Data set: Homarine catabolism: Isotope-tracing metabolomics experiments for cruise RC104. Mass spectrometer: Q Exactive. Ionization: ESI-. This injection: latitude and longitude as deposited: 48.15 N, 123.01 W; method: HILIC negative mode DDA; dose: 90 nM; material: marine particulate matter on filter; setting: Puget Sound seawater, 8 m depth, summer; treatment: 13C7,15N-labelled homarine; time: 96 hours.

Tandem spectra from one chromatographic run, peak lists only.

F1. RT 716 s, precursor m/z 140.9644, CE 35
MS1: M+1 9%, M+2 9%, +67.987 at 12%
{"mzs": [63.9613, 74.9925, 140.9647],
 "intensities": [43, 1000, 13]}

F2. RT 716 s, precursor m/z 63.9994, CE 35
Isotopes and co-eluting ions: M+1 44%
{"mzs": [63.9612, 63.9652, 63.9914, 63.9994],
 "intensities": [26, 6, 1000, 201]}

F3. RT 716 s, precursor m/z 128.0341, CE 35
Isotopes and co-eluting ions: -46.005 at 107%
{"mzs": [79.9562, 103.8472, 128.0345],
 "intensities": [286, 125, 1000]}

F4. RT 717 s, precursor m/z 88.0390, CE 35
{"mzs": [59.0125, 72.9536, 72.9558, 88.0391],
 "intensities": [35, 31, 32, 1000]}

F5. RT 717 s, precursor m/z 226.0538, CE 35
{"mzs": [57.0334, 63.9613, 64.9691, 78.0759, 83.9930, 92.0493, 93.0334, 117.0030, 125.8989, 126.0035, 140.0190, 141.0005, 150.9126, 156.0116, 169.1699, 186.0253, 226.0539],
 "intensities": [1000, 42, 25, 25, 31, 108, 30, 24, 32, 175, 28, 270, 22, 960, 25, 39, 644]}

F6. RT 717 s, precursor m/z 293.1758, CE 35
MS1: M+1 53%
{"mzs": [61.9869, 72.9368, 140.8605, 193.1591, 208.9493, 220.1462, 221.1543, 222.1315, 236.1052, 252.9605, 262.0273, 266.9408, 293.1776],
 "intensities": [50, 51, 45, 58, 49, 444, 1000, 123, 855, 57, 53, 154, 208]}

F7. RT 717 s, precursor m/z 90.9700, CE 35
{"mzs": [50.0024, 57.0238, 59.0125, 59.9660, 69.9396, 70.0590, 74.9896, 79.9140, 90.9701],
 "intensities": [30, 7, 6, 10, 7, 7, 89, 9, 1000]}

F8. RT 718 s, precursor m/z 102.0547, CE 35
{"mzs": [55.0423, 56.0730, 59.9555, 73.0283, 74.9927, 75.0220, 75.9936, 102.0549],
 "intensities": [43, 48, 46, 362, 77, 53, 52, 1000]}

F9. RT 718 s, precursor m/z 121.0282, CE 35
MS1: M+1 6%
{"mzs": [56.0682, 61.9507, 62.0390, 65.9974, 93.0332, 94.0283, 94.9917, 121.0282],
 "intensities": [73, 58, 56, 183, 432, 62, 151, 1000]}

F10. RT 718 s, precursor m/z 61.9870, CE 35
{"mzs": [61.9871, 61.9951],
 "intensities": [1000, 173]}

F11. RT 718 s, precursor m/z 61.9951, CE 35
{"mzs": [61.9871, 61.9951],
 "intensities": [1000, 172]}

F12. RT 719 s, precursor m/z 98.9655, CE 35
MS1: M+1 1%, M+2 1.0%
{"mzs": [71.0125, 82.9530],
 "intensities": [1000, 921]}
